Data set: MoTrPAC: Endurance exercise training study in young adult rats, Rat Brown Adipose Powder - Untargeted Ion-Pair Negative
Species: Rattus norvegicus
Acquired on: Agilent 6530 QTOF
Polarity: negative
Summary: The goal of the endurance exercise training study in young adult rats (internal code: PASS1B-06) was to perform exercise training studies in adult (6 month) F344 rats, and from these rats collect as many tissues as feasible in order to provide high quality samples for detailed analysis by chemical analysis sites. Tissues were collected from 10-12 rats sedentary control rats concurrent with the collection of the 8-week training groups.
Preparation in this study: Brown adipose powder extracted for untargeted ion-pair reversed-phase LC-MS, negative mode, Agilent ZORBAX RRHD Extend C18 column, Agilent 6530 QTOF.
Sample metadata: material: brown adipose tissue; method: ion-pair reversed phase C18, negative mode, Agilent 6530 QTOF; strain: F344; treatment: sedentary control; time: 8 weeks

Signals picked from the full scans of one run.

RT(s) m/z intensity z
483 1118.028 3.4e3 1
483 1058.573 3.1e3 -
483 832.009 2.9e3 -
483 832.963 2.9e3 -
483 1076.564 2.7e3 1
483 608.027 2.7e3 -
483 1069.059 2.7e3 2
483 754.008 2.7e3 -
483 1111.038 2.6e3 -
484 446.997 1.4e4 1
484 61.985 1.3e4 -
484 747.038 1.0e4 1
484 1117.040 7.7e3 -
484 979.947 7.2e3 -
484 214.166 4.3e3 -
484 78.954 4.0e3 -
484 1110.067 3.8e3 -
484 459.988 3.6e3 1
484 461.944 3.4e3 -
484 516.958 3.3e3 -
484 453.968 3.2e3 1
484 260.005 2.5e3 -
486 525.953 2.7e3 -
491 214.181 4.4e3 -
493 59.014 3.8e3 -
494 306.050 3.9e3 -
495 141.017 4.3e3 -
495 161.914 4.3e3 -
496 301.980 2.5e3 -
498 381.009 3.7e3 -
498 349.045 3.3e3 -
499 530.128 3.1e3 -
500 217.003 9.3e3 -
501 134.047 7.0e3 -
501 356.103 4.5e3 -
501 234.976 3.5e3 -
501 296.083 2.7e3 -
503 130.944 4.6e3 -
503 299.007 3.8e3 -
504 225.927 5.5e3 -
506 219.978 5.9e3 -
506 358.198 3.1e3 1
507 335.065 9.2e3 1
507 143.991 4.2e3 -
507 222.952 3.7e3 -
508 321.049 5.7e3 -
510 360.072 6.5e3 -
510 509.994 5.8e3 1
510 668.113 5.3e3 -
510 670.093 5.0e3 -
510 682.129 4.9e3 -
510 464.972 3.7e3 -
510 157.052 3.4e3 -
511 707.136 9.9e3 -
511 1096.102 5.6e3 1
511 507.020 5.4e3 -
511 1070.149 5.4e3 2
511 1054.199 3.5e3 -
511 1080.135 3.4e3 -
511 526.095 3.1e3 -
511 128.929 2.6e3 -
512 1055.201 1.1e4 1
512 504.045 9.2e3 -
512 361.075 8.0e3 -
512 59.880 5.7e3 -
512 461.996 5.6e3 -
512 885.625 5.3e3 2
512 888.633 4.6e3 2
512 61.616 4.5e3 -
512 709.132 4.0e3 -
512 100.742 3.9e3 -
512 63.453 3.5e3 -
512 59.852 3.4e3 -
512 61.009 3.4e3 -
512 61.776 3.3e3 -
512 102.238 3.0e3 -
512 628.091 3.0e3 -
512 897.114 3.0e3 2
512 81.870 2.7e3 -
512 62.281 2.6e3 -
512 792.089 2.6e3 -
512 63.293 2.6e3 -
513 587.148 1.2e4 1
513 59.959 1.2e4 -
513 1059.157 6.5e3 2
513 59.908 5.7e3 -
513 60.010 5.3e3 -
513 60.037 5.2e3 -
513 60.116 4.9e3 -
513 124.245 4.7e3 -
513 79.328 4.7e3 -
513 443.985 4.7e3 -
513 61.115 4.6e3 -
513 59.801 4.6e3 -
513 61.062 4.5e3 -
513 61.168 4.4e3 -
513 79.267 4.2e3 -
513 80.564 4.1e3 -
513 61.696 4.1e3 -
513 80.506 3.8e3 -
513 89.744 3.8e3 -
513 79.208 3.7e3 -
513 60.064 3.4e3 -
513 80.623 3.2e3 -
513 61.220 3.1e3 -
513 102.107 3.1e3 -
513 463.995 2.9e3 -
513 102.172 2.8e3 -
513 124.312 2.8e3 -
513 79.149 2.7e3 -
513 100.807 2.7e3 -
513 61.537 2.6e3 -
513 89.835 2.5e3 -
513 91.794 2.5e3 -
514 78.960 1.0e4 -
514 1062.667 9.3e3 1
514 318.029 8.1e3 -
514 437.214 7.0e3 -
514 211.001 6.1e3 -
514 96.970 5.2e3 -
514 300.106 3.5e3 -
514 1160.138 3.3e3 1
514 63.373 2.5e3 -
515 793.046 7.1e3 -
515 303.081 6.8e3 -
515 325.107 6.5e3 -
515 1073.155 6.0e3 2
515 899.624 3.8e3 1
515 1081.139 3.8e3 1
515 1140.104 3.8e3 1
515 896.615 3.5e3 1
515 1098.099 2.8e3 -
516 794.060 9.4e3 1
516 368.038 9.0e3 1
516 791.087 8.9e3 -
516 450.041 6.3e3 1
516 731.077 5.1e3 -
516 1163.104 4.8e3 1
516 813.073 4.8e3 1
516 1100.115 4.8e3 1
516 737.083 4.6e3 -
516 722.194 3.6e3 1
516 526.028 3.3e3 -
516 815.028 2.8e3 -
516 499.989 2.8e3 -
516 430.063 2.6e3 -
517 510.061 7.6e3 1
517 513.036 7.4e3 -
517 438.128 4.6e3 -
517 1169.123 4.4e3 1
517 816.044 3.7e3 1
517 879.040 3.3e3 1
517 529.004 3.0e3 -
518 656.176 1.4e4 1
518 546.064 5.7e3 1
518 1011.312 3.1e3 1
518 453.016 2.7e3 -
519 516.011 1.0e4 1
519 885.057 4.4e3 -
519 678.157 2.9e3 -
519 391.116 2.8e3 -
519 952.298 2.8e3 1
519 331.095 2.7e3 -
520 394.091 8.2e3 1
520 130.944 4.1e3 -
520 668.230 3.4e3 -
520 362.051 2.5e3 -
521 600.989 3.9e3 1
521 855.227 3.6e3 1
522 1051.947 1.1e4 1
522 1037.932 2.9e3 -
522 594.972 2.8e3 1
524 141.017 3.4e3 -
525 217.003 7.7e3 1
525 685.966 3.1e3 1
525 381.009 3.1e3 -
526 143.992 4.2e3 -
526 1003.433 3.3e3 1
526 234.976 3.0e3 -
527 330.061 2.9e3 -
532 219.978 4.2e3 -
533 322.044 4.5e3 -
533 299.006 3.7e3 -
533 474.123 3.3e3 -
534 411.128 3.2e3 -
535 222.952 3.2e3 -
536 124.984 2.7e3 -
537 225.927 3.9e3 -
538 161.914 3.3e3 -
538 280.159 2.8e3 -
539 413.023 4.2e3 -
540 582.192 6.0e3 -
540 554.140 2.9e3 -
541 940.198 1.2e4 1
541 980.189 6.4e3 1
541 734.066 3.1e3 -
541 731.102 2.7e3 -
541 740.085 2.6e3 -
542 711.070 1.2e4 -
542 304.078 2.6e3 -
542 844.359 2.6e3 1
543 917.222 4.0e3 2
543 482.103 3.0e3 -
543 306.076 2.7e3 -
544 275.089 3.1e3 -
544 607.118 2.6e3 -
544 63.162 2.5e3 -
545 305.070 6.2e3 -
545 261.073 4.3e3 -
545 129.020 3.9e3 -
546 667.065 6.7e3 1
546 636.130 3.8e3 -
546 906.156 2.6e3 1
547 661.127 8.7e3 1
547 395.088 6.3e3 1
547 146.046 4.5e3 -
547 1007.238 3.6e3 1
547 247.057 3.1e3 -
547 1194.786 2.7e3 2
548 1166.275 8.4e3 1
548 190.036 5.6e3 -
548 1188.257 3.3e3 1
548 657.107 2.6e3 -
549 485.101 7.7e3 1
549 576.104 4.5e3 1
550 146.966 1.0e4 -
550 279.010 4.5e3 -
550 397.036 4.1e3 -
550 1038.021 4.0e3 1
550 272.994 4.0e3 -
550 391.019 3.2e3 -
550 342.005 3.0e3 -
551 214.987 2.6e3 -
552 1033.214 1.3e4 1
552 338.066 8.7e3 1
553 304.061 8.4e3 -
553 350.037 6.9e3 -
553 768.127 5.6e3 -
553 564.065 3.0e3 -
553 218.967 2.5e3 -
554 825.126 1.4e4 1
554 712.067 1.1e4 -
554 192.018 1.0e4 -
554 1051.206 1.0e4 1
554 1054.678 9.5e3 1
554 959.646 9.3e3 2
554 1036.161 6.5e3 1
554 403.054 5.9e3 -
554 325.078 5.4e3 -
554 1181.672 5.3e3 1
554 1182.175 3.7e3 -
554 923.101 3.7e3 -
554 120.981 3.5e3 -
554 938.178 2.7e3 -
554 1149.211 2.6e3 1
554 1043.695 2.6e3 2
555 948.655 1.4e4 2
555 1159.691 1.3e4 2
555 614.090 1.2e4 1
555 1065.164 1.0e4 1
555 176.936 9.6e3 -
555 1170.682 9.5e3 2
555 536.069 8.9e3 1
555 1092.120 6.7e3 1
555 881.085 6.3e3 -
555 854.128 6.3e3 -
555 1065.666 6.0e3 1
555 1158.208 4.8e3 1
555 523.013 4.7e3 -
555 232.011 4.1e3 -
555 970.635 3.9e3 1
555 1052.691 3.7e3 2
555 979.162 3.3e3 1
555 1076.658 3.0e3 -
555 1169.200 3.0e3 1
555 718.150 2.7e3 -
555 1087.145 2.6e3 -
555 981.627 2.6e3 -
555 519.041 2.6e3 -
555 198.918 2.5e3 -
556 887.099 1.3e4 1
556 557.092 7.5e3 -
556 311.977 6.4e3 -
556 670.049 5.7e3 -
556 1114.105 4.1e3 -
556 1120.118 4.0e3 1
556 309.954 3.6e3 -
556 903.069 3.6e3 1
557 676.064 9.6e3 1
557 163.937 6.5e3 -
557 295.006 5.5e3 -
557 236.024 5.4e3 -
557 909.082 4.6e3 -
557 1073.182 4.1e3 1
557 528.024 3.9e3 -
557 181.947 3.8e3 -
557 506.041 3.3e3 -
557 610.082 3.1e3 -
557 761.043 2.8e3 -
558 1057.193 1.1e4 -
558 404.150 4.9e3 1
558 295.067 3.2e3 -
558 124.985 3.1e3 -
558 322.046 3.0e3 -
559 635.123 7.1e3 -
559 146.966 5.2e3 -
559 299.039 2.6e3 -
560 698.118 1.3e4 1
560 837.088 8.8e3 -
560 626.052 6.1e3 1
560 820.045 5.6e3 -
560 689.047 5.3e3 -
560 1009.102 4.0e3 -
560 217.003 2.9e3 -
560 131.035 2.6e3 -
560 59.014 2.5e3 -
561 1179.194 1.2e4 1
561 1192.106 7.2e3 1
561 672.007 5.9e3 1
561 665.991 3.5e3 1
561 217.992 2.8e3 -
562 133.014 1.1e4 -
562 289.018 5.7e3 -
562 1177.197 3.4e3 1
562 650.026 2.9e3 -
563 969.050 3.1e3 1
564 285.023 1.1e4 1
564 161.046 3.4e3 -
564 762.078 2.5e3 -
565 1010.078 7.5e3 1
565 706.000 7.1e3 -
566 1050.024 4.7e3 1
566 85.030 4.0e3 -
566 953.138 3.6e3 1
567 1142.119 1.1e4 1
567 129.020 9.9e3 1
567 707.015 5.4e3 1
568 463.088 1.1e4 1
568 691.051 8.6e3 1
568 1164.100 4.6e3 1
568 798.013 4.2e3 1
568 704.044 2.6e3 -
568 1101.093 2.6e3 1
569 614.128 6.6e3 -
569 326.050 5.6e3 1
569 839.092 5.6e3 1
569 476.073 4.8e3 1
569 714.037 4.0e3 -
569 803.104 3.5e3 1
569 526.084 3.4e3 -
569 213.997 2.6e3 -
569 861.073 2.6e3 1
569 261.075 2.6e3 -
569 882.991 2.5e3 -
570 174.041 9.8e3 1
570 259.019 5.9e3 -
570 620.014 2.7e3 -
571 1195.154 4.0e3 1
572 633.127 4.1e3 1
572 128.018 3.0e3 -
572 219.978 2.5e3 -
573 481.051 7.8e3 1
573 435.120 7.3e3 1
573 610.057 7.1e3 1
573 1177.156 6.8e3 1
573 124.985 4.0e3 -
573 152.986 4.0e3 -
573 686.123 3.5e3 1
573 431.033 2.6e3 -
573 505.062 2.5e3 -
574 649.075 8.0e3 1
574 695.035 6.7e3 1
574 141.018 2.7e3 -
575 489.073 4.9e3 1
575 600.087 3.7e3 -
575 703.064 3.1e3 -
576 393.072 9.1e3 1
576 218.067 4.6e3 -
576 640.067 3.4e3 1
577 402.011 5.2e3 -
577 217.003 4.4e3 -
577 1169.128 2.6e3 1
577 749.190 2.5e3 -
578 750.005 5.9e3 1
578 404.150 4.9e3 -
578 1147.147 3.7e3 1
578 961.082 2.9e3 -
578 497.102 2.7e3 -
579 1183.081 7.0e3 1
579 659.009 6.9e3 1
579 1155.086 4.3e3 1
579 576.075 4.0e3 -
579 662.048 4.0e3 1
579 791.079 3.7e3 1
579 656.032 3.7e3 -
579 905.127 3.5e3 1
579 1177.066 3.5e3 -
579 1170.214 2.8e3 1
579 834.980 2.6e3 -
580 834.089 8.3e3 1
